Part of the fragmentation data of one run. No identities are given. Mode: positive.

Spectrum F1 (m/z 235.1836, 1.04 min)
{"msms": {"97.9294": 46,"104.9479": 42,"134.9496": 44,"145.9107": 43,"163.9545": 53,"198.9291": 100,"201.0125": 43,"204.9480": 47,"210.9220": 69,"218.9421": 47}}

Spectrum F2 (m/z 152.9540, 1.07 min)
{"msms": {"86.9732": 38,"88.9555": 54,"116.9326": 74,"124.9766": 43,"134.9442": 100,"135.1005": 69,"135.9447": 35,"136.1093": 32,"136.9441": 32,"152.9506": 43}}

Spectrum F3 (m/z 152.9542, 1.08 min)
{"msms": {"106.9658": 21,"116.9337": 80,"117.9331": 24,"120.0840": 21,"133.9777": 32,"134.9450": 100,"135.0989": 24,"136.1186": 25,"136.9778": 30,"152.9559": 42}}

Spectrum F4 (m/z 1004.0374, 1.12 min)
{"msms": {"698.6991": 12,"703.6844": 11,"792.7209": 11,"817.7097": 17,"826.6632": 15,"922.0256": 13,"943.9979": 100,"944.1292": 12,"944.2270": 13,"944.9983": 22}}

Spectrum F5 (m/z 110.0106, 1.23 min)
{"msms": {"84.4216": 100}}

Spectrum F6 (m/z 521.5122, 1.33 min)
{"msms": {"362.8158": 59,"387.1536": 56,"395.8363": 63,"396.3155": 64,"436.8961": 71,"439.0161": 80,"442.3499": 58,"442.4942": 100,"453.9992": 58,"480.4222": 66}}

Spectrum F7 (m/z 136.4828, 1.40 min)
{"msms": {"97.9944": 16,"98.9899": 20,"116.9332": 100,"117.9406": 29,"120.9415": 21,"122.9381": 20,"124.0173": 24,"128.9638": 21,"133.9816": 50,"134.9402": 90}}

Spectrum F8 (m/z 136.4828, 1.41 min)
{"msms": {"88.9555": 64,"90.9468": 47,"98.9582": 39,"115.9718": 52,"116.0018": 44,"116.9312": 100,"120.9441": 81,"122.9602": 52,"133.9771": 58,"134.9115": 41}}

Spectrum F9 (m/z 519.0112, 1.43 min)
{"msms": {"261.0650": 52,"292.9156": 57,"388.8942": 54,"396.8466": 80,"410.8319": 58,"422.8180": 51,"442.5002": 100,"444.9657": 50,"464.8768": 57,"480.4745": 58}}

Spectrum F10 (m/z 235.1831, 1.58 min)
{"msms": {"132.0512": 65,"155.9271": 74,"160.9149": 87,"182.9397": 64,"191.9501": 68,"193.9482": 71,"198.9177": 75,"200.9246": 100,"218.9414": 97,"231.9344": 69}}

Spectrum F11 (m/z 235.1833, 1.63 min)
{"msms": {"151.9605": 61,"160.9118": 76,"178.8947": 48,"182.9098": 47,"183.9156": 56,"185.9287": 51,"198.9283": 56,"200.9261": 100,"218.9421": 75,"221.9216": 47}}

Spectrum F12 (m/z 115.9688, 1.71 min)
{"msms": {"110.9752": 100}}

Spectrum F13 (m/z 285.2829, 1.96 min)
{"msms": {"200.9348": 58,"206.8785": 56,"207.9419": 66,"222.9338": 56,"224.8963": 93,"231.9162": 64,"242.9275": 56,"252.9536": 66,"270.9208": 100,"280.9353": 79}}

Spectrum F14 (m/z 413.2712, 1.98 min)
{"msms": {"274.8938": 46,"289.8255": 41,"290.9060": 41,"300.9298": 39,"316.8484": 54,"318.8906": 40,"334.8667": 67,"352.8711": 100,"370.8848": 64,"388.8982": 51}}

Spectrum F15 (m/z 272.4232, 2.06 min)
{"msms": {"157.0290": 46,"158.9250": 44,"170.9331": 51,"186.9232": 100,"194.9389": 49,"204.9395": 56,"214.9172": 48,"232.9325": 48,"244.9385": 58,"269.9199": 50}}

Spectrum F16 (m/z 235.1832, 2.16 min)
{"msms": {"158.9276": 59,"169.9380": 72,"173.9332": 59,"175.9548": 61,"198.9230": 100,"200.9314": 66,"207.9361": 59,"212.9248": 60,"216.8838": 61,"218.9443": 91}}

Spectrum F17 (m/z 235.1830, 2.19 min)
{"msms": {"104.9602": 45,"116.9324": 62,"134.9447": 49,"152.9336": 49,"171.9598": 51,"178.9281": 49,"198.9196": 99,"200.9268": 51,"216.9330": 100,"218.9402": 57}}

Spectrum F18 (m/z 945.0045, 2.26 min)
{"msms": {"628.0837": 26,"639.7285": 33,"704.6932": 16,"762.6966": 21,"805.0737": 22,"848.6775": 24,"888.6371": 23,"918.8798": 22,"925.0496": 11,"944.9972": 100}}

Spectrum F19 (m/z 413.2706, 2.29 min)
{"msms": {"310.9163": 54,"316.8486": 61,"316.8577": 61,"334.8726": 59,"336.8713": 49,"351.8766": 52,"352.8737": 100,"370.8842": 87,"371.8810": 51,"386.8991": 45}}

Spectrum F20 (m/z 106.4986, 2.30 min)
{"msms": {"49.3015": 10,"97.9905": 100}}

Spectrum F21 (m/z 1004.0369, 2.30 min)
{"msms": {"686.7304": 8,"749.3666": 14,"764.6765": 10,"795.6317": 16,"827.6305": 15,"943.9942": 100,"945.0076": 22,"945.0750": 17,"946.0441": 17,"950.6837": 15}}

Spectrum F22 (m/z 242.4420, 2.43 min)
{"msms": {"101.9562": 100,"172.0956": 67,"182.9394": 52,"185.9042": 77,"190.9197": 55,"196.9291": 94,"202.9528": 60,"212.9480": 51,"237.8977": 51,"239.9420": 58}}

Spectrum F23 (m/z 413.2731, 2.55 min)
{"msms": {"298.3461": 36,"300.3294": 38,"328.8827": 60,"334.8651": 45,"350.8835": 53,"351.4169": 38,"352.8725": 45,"354.8813": 48,"361.3692": 36,"370.8893": 100}}

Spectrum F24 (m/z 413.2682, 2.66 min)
{"msms": {"160.1241": 36,"292.9088": 42,"314.8635": 35,"328.9337": 43,"334.8724": 36,"341.8647": 39,"342.8611": 36,"352.8708": 56,"365.8489": 35,"370.8818": 100}}

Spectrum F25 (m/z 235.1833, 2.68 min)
{"msms": {"154.0333": 48,"174.9742": 44,"182.9132": 48,"184.9828": 48,"198.9365": 63,"200.9268": 84,"200.9504": 65,"210.9277": 47,"216.9386": 54,"218.9399": 100}}

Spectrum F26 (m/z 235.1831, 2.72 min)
{"msms": {"145.0202": 57,"168.9237": 44,"170.1223": 39,"186.9368": 47,"192.9581": 72,"198.9230": 55,"200.9360": 52,"200.9443": 100,"212.9203": 54,"218.9384": 58}}

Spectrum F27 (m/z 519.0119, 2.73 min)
{"msms": {"362.9637": 48,"384.8466": 50,"386.4759": 42,"402.7838": 51,"418.2918": 41,"428.8344": 44,"433.4875": 42,"442.4901": 100,"451.4965": 42,"498.4969": 50}}

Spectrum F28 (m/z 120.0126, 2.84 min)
{"msms": {"102.0486": 66,"103.0523": 11,"106.0675": 56,"107.0721": 91,"116.9325": 100}}

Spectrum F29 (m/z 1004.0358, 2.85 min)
{"msms": {"813.1405": 11,"817.1577": 11,"828.9536": 12,"849.6635": 14,"923.0248": 10,"943.9992": 100,"945.0008": 26,"946.0045": 9,"961.6746": 11,"1002.2780": 10}}

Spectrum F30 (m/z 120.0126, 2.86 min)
{"msms": {"100.9639": 26,"106.0641": 100,"107.0708": 68}}

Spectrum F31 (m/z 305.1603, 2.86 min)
{"msms": {"227.8893": 100,"236.9011": 20,"237.8839": 27,"239.9372": 20,"252.9518": 30,"260.9879": 20,"263.9085": 26,"264.9089": 28,"269.9207": 32,"305.1617": 34}}

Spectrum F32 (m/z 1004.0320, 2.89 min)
{"msms": {"305.1391": 25,"335.2477": 24,"718.6615": 32,"737.2452": 59,"740.3123": 38,"937.2805": 21,"944.0106": 100,"944.9944": 92,"945.9829": 24,"946.0992": 22}}

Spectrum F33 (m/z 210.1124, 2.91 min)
{"msms": {"106.9640": 33,"115.9716": 70,"116.9323": 43,"124.9752": 62,"133.9810": 83,"140.9600": 68,"141.9592": 36,"142.9863": 100,"158.9703": 76,"176.9858": 75}}

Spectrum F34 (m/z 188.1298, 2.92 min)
{"msms": {"98.9760": 52,"102.9554": 59,"116.9351": 57,"122.9447": 100,"135.9607": 72,"135.9770": 56,"153.9715": 59,"162.9748": 61,"176.9843": 58,"180.9234": 62}}

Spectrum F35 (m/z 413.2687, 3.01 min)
{"msms": {"292.9026": 84,"314.8574": 71,"316.8549": 84,"317.8561": 58,"332.8644": 100,"334.8665": 58,"352.8739": 100,"368.8893": 76,"370.8814": 82,"372.8771": 62}}

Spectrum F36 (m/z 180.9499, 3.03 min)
{"msms": {"97.9716": 56,"116.9326": 100,"122.9510": 72,"134.9434": 70,"138.9332": 45,"140.9616": 76,"141.9616": 45,"156.9766": 41,"168.9639": 42,"176.9833": 88}}

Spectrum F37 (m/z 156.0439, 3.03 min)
{"msms": {"88.9536": 35,"110.0046": 31,"115.9691": 100,"116.9295": 50,"118.9374": 34,"124.9741": 54,"133.9824": 81,"134.9438": 46,"134.9809": 33,"138.9534": 42}}

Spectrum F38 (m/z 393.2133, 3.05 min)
{"msms": {"266.8625": 5,"267.8810": 5,"273.8586": 5,"288.9000": 5,"294.9062": 6,"336.8837": 5,"349.3679": 5,"350.8519": 5,"354.8889": 8,"393.2144": 100}}

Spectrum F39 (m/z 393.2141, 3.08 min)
{"msms": {"149.0241": 48,"274.8509": 32,"295.8967": 32,"297.8994": 32,"312.9143": 44,"333.1485": 36,"344.9220": 32,"368.8810": 33,"388.8824": 45,"393.2185": 100}}

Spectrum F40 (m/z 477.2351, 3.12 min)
{"msms": {"290.8823": 22,"334.8798": 22,"340.8719": 22,"353.8161": 23,"357.8932": 22,"366.0490": 23,"375.8731": 24,"383.3489": 22,"400.1082": 22,"477.2371": 100}}

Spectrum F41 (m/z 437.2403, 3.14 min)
{"msms": {"296.9315": 9,"307.8568": 9,"312.8740": 17,"329.9198": 11,"338.8833": 12,"338.9126": 8,"347.0432": 9,"359.3631": 8,"365.3449": 9,"437.2400": 100}}

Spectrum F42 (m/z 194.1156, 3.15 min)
{"msms": {"101.9843": 31,"116.9355": 48,"119.0851": 31,"119.9423": 37,"134.9428": 100,"138.9614": 35,"150.9196": 36,"152.9557": 75,"170.9695": 43,"178.9612": 32}}

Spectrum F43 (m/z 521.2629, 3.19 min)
{"msms": {"395.4848": 10,"398.4897": 9,"451.4962": 23,"464.3363": 10,"489.4854": 16,"498.4948": 19,"498.5361": 10,"499.0157": 10,"507.5062": 22,"521.2610": 100}}

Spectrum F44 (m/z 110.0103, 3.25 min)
{"msms": {"60.8829": 10,"97.9896": 100}}

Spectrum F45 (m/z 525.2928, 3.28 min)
{"msms": {"336.8311": 7,"343.3677": 8,"355.8855": 7,"358.1418": 7,"365.8130": 8,"408.8738": 8,"430.8934": 7,"432.8290": 8,"471.1628": 8,"525.2933": 100}}

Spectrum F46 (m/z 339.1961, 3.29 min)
{"msms": {"126.0953": 19,"136.0777": 38,"196.0999": 100,"197.0804": 33,"251.9810": 16,"260.9219": 17,"261.9436": 15,"290.9084": 28,"299.9028": 15,"302.8848": 19}}

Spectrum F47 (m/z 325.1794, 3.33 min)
{"msms": {"126.0928": 93,"136.0773": 87,"137.0613": 36,"137.0797": 15,"164.0707": 100,"165.0537": 38,"182.0815": 38,"183.0870": 16,"199.9135": 15,"270.9222": 22}}

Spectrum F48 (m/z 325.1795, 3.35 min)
{"msms": {"126.0936": 41,"136.0766": 100,"137.0607": 40,"164.0746": 32,"165.0602": 35,"182.0833": 35,"244.9261": 27,"247.8970": 17,"254.9102": 20,"286.2339": 17}}

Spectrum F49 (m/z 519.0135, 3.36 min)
{"msms": {"396.8387": 50,"409.4173": 50,"430.1171": 51,"430.3689": 57,"441.3125": 54,"442.4916": 100,"453.5074": 49,"471.0721": 55,"480.8454": 54,"498.4988": 50}}

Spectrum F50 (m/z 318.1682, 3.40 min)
{"msms": {"133.0801": 36,"148.0630": 47,"204.1245": 75,"212.9219": 52,"232.9266": 39,"274.9070": 37,"292.9326": 42,"297.9474": 40,"299.9077": 100,"315.6647": 37}}

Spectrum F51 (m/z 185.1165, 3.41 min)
{"msms": {"88.9536": 32,"97.9576": 56,"101.9517": 44,"106.9650": 35,"124.9744": 100,"133.9810": 87,"142.9878": 59,"147.9468": 32,"157.9356": 32,"175.9733": 34}}

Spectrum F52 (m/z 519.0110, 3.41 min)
{"msms": {"390.8393": 54,"393.1483": 60,"395.9868": 76,"397.4733": 50,"415.8857": 54,"425.4616": 58,"446.1630": 51,"451.4913": 83,"498.4964": 90,"507.5014": 100}}

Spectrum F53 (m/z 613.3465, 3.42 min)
{"msms": {"368.0775": 11,"395.8283": 11,"396.8545": 14,"400.3312": 11,"421.3419": 12,"429.3704": 12,"438.4699": 14,"470.4244": 11,"491.8042": 15,"613.3459": 100}}

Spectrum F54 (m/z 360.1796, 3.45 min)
{"msms": {"253.9244": 25,"262.9431": 24,"274.9028": 28,"281.8901": 28,"286.0891": 24,"288.7512": 24,"291.9048": 25,"320.9028": 52,"338.9144": 68,"360.1808": 100}}

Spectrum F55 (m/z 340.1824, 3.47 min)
{"msms": {"204.9309": 31,"234.9030": 44,"251.9336": 37,"252.8758": 30,"290.9128": 28,"296.9178": 42,"298.8963": 32,"298.9480": 29,"317.9069": 29,"340.1792": 100}}

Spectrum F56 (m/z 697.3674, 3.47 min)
{"msms": {"419.8400": 20,"504.1727": 18,"509.2708": 17,"517.7855": 19,"530.0299": 28,"545.7691": 19,"568.9073": 21,"573.2828": 18,"653.7477": 18,"697.3660": 100}}

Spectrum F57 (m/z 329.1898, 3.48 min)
{"msms": {"185.0559": 37,"193.9454": 42,"245.8957": 43,"262.9346": 82,"264.9024": 100,"270.9176": 40,"271.0158": 39,"282.2879": 37,"282.9269": 37,"286.8807": 46}}

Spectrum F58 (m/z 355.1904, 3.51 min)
{"msms": {"126.0937": 12,"136.0761": 9,"138.0558": 9,"166.0512": 5,"180.0689": 17,"196.0988": 100,"197.1028": 14,"198.0773": 15,"212.9188": 5,"230.9361": 5}}

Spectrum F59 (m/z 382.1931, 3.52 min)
{"msms": {"226.1037": 10,"244.9271": 11,"294.8979": 12,"296.8732": 19,"299.8915": 12,"311.8750": 16,"314.8766": 13,"335.8675": 11,"343.9100": 13,"382.1924": 100}}

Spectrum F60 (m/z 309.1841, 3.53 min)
{"msms": {"126.0928": 74,"127.0930": 39,"138.0929": 100,"148.0751": 36,"165.0648": 26,"166.0878": 65,"194.8917": 26,"228.9435": 25,"269.9207": 25,"292.8203": 26}}
